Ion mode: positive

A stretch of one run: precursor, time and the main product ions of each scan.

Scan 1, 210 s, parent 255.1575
125.096	5
181.059	4
204.078	4
206.059	6
210.053	6
211.062	5
222.091	46
223.093	13
224.070	100
225.076	10
237.113	7
239.092	19
240.096	9

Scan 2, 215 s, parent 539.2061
133.086	6
137.060	60
138.063	6
151.039	100
163.075	5
175.075	28
187.075	9
191.070	48
192.074	6
201.090	8
291.100	5
303.101	7
307.096	14
308.101	5
315.101	7
317.116	30
318.122	7
321.112	32
322.116	6
333.113	26
334.117	10
335.128	17
345.112	7
347.129	26
348.131	8
349.142	17
359.128	15
521.196	6

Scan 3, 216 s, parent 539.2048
137.059	94
138.063	8
151.039	100
163.074	10
175.075	38
187.075	17
191.070	65
192.073	8
201.090	15
303.102	15
307.096	20
313.085	11
315.101	11
317.117	46
318.120	13
321.112	51
322.114	13
333.112	42
334.116	9
335.128	35
345.111	7
347.127	41
348.130	10
349.142	30
350.145	7
357.110	7
359.126	21
521.195	8

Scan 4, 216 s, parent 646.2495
89.060	4
124.081	3
133.086	5
137.060	19
175.075	7
177.111	3
187.075	15
201.091	16
265.086	6
277.086	4
291.102	4
297.112	100
298.114	19
299.124	8
303.101	6
307.095	6
309.111	4
317.117	5
321.111	14
323.126	4
333.111	11
334.116	3
335.127	19
336.130	4
347.127	8
349.142	5
507.180	4
521.194	7

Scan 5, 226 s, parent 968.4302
89.060	2
102.068	2
124.080	2
133.085	6
146.094	3
147.045	3
151.040	2
396.180	17
397.183	6
410.195	4
465.241	5
466.241	3
467.245	2
613.283	3
614.292	2
820.372	4
822.394	100
823.398	50
824.399	13
825.395	3
968.433	19

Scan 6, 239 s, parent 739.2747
89.059	10
102.067	9
124.081	9
133.086	32
137.062	21
144.075	9
151.039	100
166.092	8
177.112	23
191.070	10
229.089	8
231.064	28
231.099	9
232.129	10
257.079	11
259.094	15
323.091	10
359.126	12
391.159	7
417.136	16
419.148	18
420.156	9
429.136	8
447.143	27
448.142	9
525.191	7
571.195	13
739.274	38

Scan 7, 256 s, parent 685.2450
89.061	8
102.068	5
133.086	14
137.059	26
151.039	6
151.075	56
152.078	5
157.066	5
166.090	6
177.110	10
189.090	9
203.106	51
205.086	10
205.123	18
233.081	89
234.084	15
281.121	7
311.128	73
312.131	15
313.138	7
327.159	38
328.160	8
329.139	13
330.146	6
357.134	100
357.277	7
358.137	23
685.243	11

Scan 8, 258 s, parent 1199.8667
413.266	18
414.269	4
415.283	100
416.285	25
417.290	5
433.289	8
807.572	11
808.579	7
809.577	2

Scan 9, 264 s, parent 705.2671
89.061	6
102.068	3
113.059	4
133.086	10
135.071	2
137.061	6
146.094	5
151.040	10
159.043	6
166.090	5
168.109	3
177.114	4
190.118	4
205.124	3
349.141	4
350.145	6
352.164	5
379.116	100
380.118	33
381.124	6
499.173	2
622.026	4
643.179	2
644.012	6
645.020	3
703.241	3
703.389	3
705.270	9

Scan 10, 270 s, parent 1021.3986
135.046	6
137.060	13
138.054	7
151.039	100
151.076	10
152.043	6
203.104	11
204.082	5
205.125	16
245.076	8
259.099	18
274.092	6
282.283	5
297.113	6
298.116	4
327.156	10
337.142	6
359.124	5
365.142	6
497.160	22
498.160	10
513.163	6
527.169	8
622.023	5
869.344	7
1018.370	4

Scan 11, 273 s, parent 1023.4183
137.060	18
138.055	7
151.040	100
152.041	8
203.107	7
205.124	14
259.095	10
325.106	8
327.161	13
340.173	6
341.106	6
359.128	8
363.157	6
378.134	5
497.158	39
498.160	29
499.168	8
515.170	14
527.171	6
539.185	5
622.032	6
689.225	7
869.367	7
871.367	12
872.367	11
1005.402	10
1006.424	5
1023.418	7

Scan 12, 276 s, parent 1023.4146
135.044	6
137.060	18
151.039	100
151.079	5
203.107	8
204.091	7
205.121	10
259.095	8
260.103	9
274.095	7
297.115	9
327.159	7
337.145	6
483.180	5
497.159	18
498.162	9
527.163	10
569.174	6
644.014	6
864.182	7
871.365	14
872.367	8

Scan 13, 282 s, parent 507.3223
126.091	3
137.059	2
159.081	2
168.105	3
175.111	2
219.174	4
328.194	7
382.232	3
383.245	92
384.253	100
385.254	22
386.256	2
505.340	3
507.323	19

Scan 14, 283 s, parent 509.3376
126.092	4
328.193	8
329.196	2
383.246	19
384.254	100
385.257	27
386.260	2
507.317	3
509.338	10

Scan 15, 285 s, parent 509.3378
126.092	4
165.091	3
221.118	3
328.191	7
329.194	3
383.245	21
384.254	100
385.257	27
386.262	3
507.322	3
509.336	13

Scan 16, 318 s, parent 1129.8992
149.133	3
163.149	3
169.123	2
177.164	3
191.180	3
195.138	4
205.197	2
209.154	3
223.169	2
237.183	2
263.201	2
323.273	7
341.283	15
342.290	3
359.295	100
360.298	27
361.303	4

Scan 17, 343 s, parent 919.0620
124.081	28
133.087	100
144.078	29
168.107	24
177.113	82
307.264	80
308.268	31
309.204	35
321.241	26
367.186	24
644.015	24
733.810	30
790.005	25

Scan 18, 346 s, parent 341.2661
269.303	1
337.205	5
338.212	1
341.266	100

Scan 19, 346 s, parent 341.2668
91.055	3
269.294	2
339.318	2
341.266	100

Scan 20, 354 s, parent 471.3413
213.089	9
251.041	5
321.275	15
471.341	100

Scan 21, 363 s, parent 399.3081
76.935	2
98.961	2
115.963	11
117.962	6
119.954	3
126.968	2
131.977	3
133.970	2
159.967	2
175.014	2
177.972	3
212.920	2
228.909	2
229.920	4
290.928	2
311.292	2
311.947	3
373.960	2
374.953	2
393.965	3
399.306	100

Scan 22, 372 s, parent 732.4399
133.086	43
146.095	19
189.163	9
190.120	10
265.142	12
309.277	57
310.287	17
696.012	10
720.922	11
721.172	11
722.615	9
732.440	100

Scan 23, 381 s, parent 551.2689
142.937	19
144.933	5
166.091	6
423.251	6
435.219	6
523.273	40
524.271	14
551.265	100

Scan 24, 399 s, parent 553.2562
119.087	2
142.938	8
217.194	3
285.116	3
419.180	8
550.628	33
551.264	2
551.632	14
553.255	100

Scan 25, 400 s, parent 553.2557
133.085	3
142.940	5
177.116	3
199.148	3
201.163	3
221.153	3
419.183	8
483.543	3
550.628	45
551.631	15
553.256	100

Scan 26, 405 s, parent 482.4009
95.085	4
482.398	100

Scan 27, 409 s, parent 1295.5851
637.310	12
638.308	4
659.285	100
660.291	34
661.289	8
662.308	7

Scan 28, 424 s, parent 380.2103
131.000	29
140.994	17
142.999	39
152.996	17
153.021	37
157.014	22
167.011	22
167.037	28
169.032	19
170.995	72
171.033	17
172.990	29
174.990	46
179.036	19
181.052	25
183.045	16
184.986	45
185.011	100
187.007	42
189.006	66
199.001	45
199.027	35
200.997	16
201.021	17
203.021	20
209.082	16
337.179	21
339.179	19

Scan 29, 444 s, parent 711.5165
133.088	3
144.079	3
161.097	3
188.104	5
337.236	27
338.231	3
397.270	3
414.312	4
641.417	4
678.260	3
678.574	3
708.562	7
709.448	3
709.502	10
711.515	100

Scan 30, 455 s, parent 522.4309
147.118	2
252.879	2
481.244	2
522.430	100

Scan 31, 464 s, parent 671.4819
167.072	6
170.991	6
184.890	11
227.125	7
277.181	5
351.143	6
355.260	16
357.280	7
369.243	9
375.189	6
387.179	5
415.227	6
613.366	7
625.386	6
629.370	7
631.384	7
637.466	6
654.359	5
668.487	7
669.373	13
669.571	16
669.648	6
669.765	9
669.937	6
669.979	14
671.486	100

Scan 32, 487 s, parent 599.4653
80.949	6
133.099	5
247.128	4
282.279	6
284.815	8
301.216	6
319.222	6
321.243	9
342.775	5
596.450	7
596.605	5
597.449	100
599.461	93

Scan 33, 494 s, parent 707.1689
149.044	1
223.066	2
224.065	1
225.053	1
266.998	1
281.048	1
283.051	1
285.009	2
286.011	1
299.061	1
300.062	1
301.064	2
309.265	2
337.252	1
341.017	2
342.018	1
343.018	2
355.071	4
355.266	1
356.070	4
357.068	5
358.067	1
359.030	2
361.032	1
371.101	1
430.297	1
431.089	2
707.169	100

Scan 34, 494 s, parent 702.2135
73.047	11
149.045	18
223.063	46
224.067	8
225.045	11
267.000	23
281.051	22
285.010	18
297.080	12
299.062	32
301.058	9
323.277	9
324.275	8
341.019	20
341.284	16
342.287	14
343.018	10
355.070	100
356.069	38
357.069	22
359.030	24
360.030	11
371.101	27
372.101	9
416.316	24
417.319	21
429.092	23
430.089	12

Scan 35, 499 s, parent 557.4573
69.071	10
97.058	12
97.103	11
107.085	13
135.119	10
137.133	19
147.117	10
149.135	16
159.122	12
161.133	19
171.116	9
184.889	14
203.180	11
245.222	10
249.192	11
275.199	13
277.217	11
279.232	17
285.226	15
291.234	14
305.249	10
333.282	10
389.345	11
401.344	10
486.438	13
541.473	11
555.445	12
557.453	100

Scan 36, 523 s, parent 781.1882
223.065	5
224.062	2
267.001	2
268.001	2
281.052	3
282.054	2
283.051	2
285.008	2
286.008	2
299.063	4
300.066	2
301.064	2
341.017	2
342.016	3
343.015	2
355.070	7
356.070	6
357.067	6
358.069	2
359.027	2
361.030	2
371.099	3
372.103	2
373.096	2
429.089	2
430.091	2
625.418	2
781.187	100

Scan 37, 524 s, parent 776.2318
73.048	6
149.045	7
207.033	7
223.064	31
224.065	6
225.044	8
266.998	14
281.052	20
282.050	9
283.049	5
285.010	15
297.083	9
299.062	22
300.063	9
301.059	6
341.018	25
342.021	7
355.070	100
356.071	35
357.069	22
359.030	24
360.027	9
371.102	24
372.103	11
429.088	20
430.088	12
431.087	9
445.122	10

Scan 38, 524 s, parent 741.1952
147.066	41
149.045	37
167.056	20
207.033	15
221.086	29
225.043	13
239.095	28
267.001	9
281.051	91
282.052	23
283.046	9
285.009	11
299.062	100
300.062	33
301.061	11
326.965	17
341.017	41
342.019	18
344.977	12
355.071	39
356.070	9
359.029	44
360.029	14
361.026	13
415.036	38
416.038	11
429.087	21
503.108	9

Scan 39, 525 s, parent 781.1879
73.048	2
149.044	1
223.064	5
224.064	1
267.002	2
281.051	4
282.054	2
283.048	2
285.009	2
286.010	1
299.062	4
300.060	2
301.062	2
341.017	2
343.019	2
355.070	8
356.071	8
357.068	9
358.069	3
359.028	3
360.033	2
361.025	2
371.102	2
372.099	2
373.095	3
430.091	2
431.089	2
781.188	100

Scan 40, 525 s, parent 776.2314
149.044	7
223.064	37
224.065	7
225.044	8
239.094	6
267.000	16
281.052	30
282.052	9
285.009	14
297.083	12
299.063	34
300.060	9
341.019	28
342.021	9
355.071	100
356.072	36
357.069	25
359.030	19
360.033	10
361.026	6
371.100	37
372.102	11
373.095	7
415.036	7
429.088	27
430.090	10
445.116	9
446.125	8

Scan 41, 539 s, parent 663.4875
128.031	7
284.816	2
311.295	2
334.244	2
335.247	2
339.155	2
357.278	3
421.265	10
422.267	5
439.207	3
440.198	1
495.264	13
496.270	2
551.340	3
558.449	2
559.457	2
576.457	9
577.463	3
607.394	3
609.413	2
625.426	1
645.481	3
660.524	3
661.536	1
663.492	100

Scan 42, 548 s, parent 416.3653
122.073	4
123.080	4
135.081	3
150.067	15
151.076	100
152.080	17
159.117	2
163.078	4
164.083	3
165.090	3
177.091	6
178.096	2
191.107	15
192.111	4
205.122	5
416.363	20

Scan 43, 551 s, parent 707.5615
115.079	3
147.116	6
161.131	3
185.132	4
227.144	3
355.264	100
356.266	20
373.276	7
704.549	5
705.493	6
705.726	4

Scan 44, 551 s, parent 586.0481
411.982	7
455.984	10
475.995	19
558.018	100
559.023	18
560.010	7
583.473	6
584.498	5
586.045	35

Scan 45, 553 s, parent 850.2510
221.085	5
223.064	20
224.064	6
225.044	8
239.094	6
267.001	12
281.052	26
285.011	14
297.081	10
299.062	24
300.063	6
341.020	25
342.019	5
355.070	100
356.071	36
357.068	22
358.071	6
359.028	21
360.027	7
361.028	6
371.101	41
372.103	17
373.097	8
429.090	28
430.087	11
431.090	6
445.121	17
446.122	6

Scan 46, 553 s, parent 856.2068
149.049	2
223.063	5
225.063	3
267.001	3
269.001	3
281.051	6
283.056	2
285.010	3
299.066	6
301.057	3
341.018	5
342.017	3
343.017	4
355.071	18
356.071	10
357.067	18
358.067	5
359.030	7
360.031	3
361.026	5
371.099	4
372.103	5
373.100	4
429.089	3
430.087	2
431.088	7
432.085	4
856.206	100

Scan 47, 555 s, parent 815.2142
73.048	9
147.066	22
149.046	24
167.056	12
207.032	14
221.084	44
222.086	10
225.042	14
239.096	32
266.999	13
281.051	47
282.052	12
283.054	7
285.011	25
286.009	7
299.062	39
326.964	9
341.018	14
342.019	10
355.069	100
356.068	28
357.068	31
359.028	23
360.032	11
400.987	7
415.036	16
416.041	8
429.091	10

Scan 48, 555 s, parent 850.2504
149.047	7
223.065	23
224.066	10
225.043	6
267.001	12
281.051	15
285.009	15
286.013	5
287.010	5
297.085	6
299.063	16
300.057	5
341.018	12
342.020	6
343.018	6
355.072	100
356.069	33
357.064	15
358.076	7
359.028	26
360.027	12
371.102	45
372.102	12
373.094	13
429.088	24
430.093	13
431.092	5
445.124	13

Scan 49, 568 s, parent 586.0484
95.086	4
362.188	5
363.199	6
393.971	10
418.256	34
419.259	6
427.254	8
455.987	6
474.313	80
475.318	25
475.993	19
530.374	29
531.385	8
558.017	100
559.017	22
560.019	7
586.048	51

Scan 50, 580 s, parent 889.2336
73.048	10
147.068	23
149.047	32
207.031	21
221.084	55
222.086	13
225.043	40
239.094	43
240.095	15
267.003	11
281.051	44
282.053	13
285.011	11
295.100	12
299.063	44
341.019	62
342.021	13
355.071	100
356.070	63
357.070	23
359.029	65
360.029	21
361.030	17
400.981	12
415.040	17
429.089	72
430.088	29
431.093	19

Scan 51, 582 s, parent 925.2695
73.046	8
149.046	13
223.067	22
224.063	9
225.045	13
266.998	12
281.050	14
282.051	8
283.046	8
285.006	11
299.067	26
341.018	21
342.018	9
355.071	100
356.071	35
357.070	27
359.028	26
360.023	8
361.026	9
371.102	41
372.103	13
373.099	9
429.089	36
430.096	15
431.088	9
445.122	11
922.011	91
923.017	23

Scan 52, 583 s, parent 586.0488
125.990	3
298.307	3
310.314	3
393.964	4
413.976	6
455.990	3
475.998	16
493.998	3
558.017	100
559.020	12
586.045	37

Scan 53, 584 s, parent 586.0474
168.002	3
280.271	3
393.969	10
411.973	3
413.976	7
455.984	6
475.994	16
476.998	3
495.991	4
558.018	100
559.015	9
583.290	3
586.046	33

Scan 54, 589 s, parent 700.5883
121.102	6
135.117	7
158.082	6
161.130	7
163.110	7
163.149	7
175.146	7
187.150	6
198.109	6
217.195	6
239.094	6
241.195	7
252.158	6
266.174	8
323.269	38
324.277	11
325.279	5
341.285	28
342.286	17
355.064	10
416.315	100
417.318	35
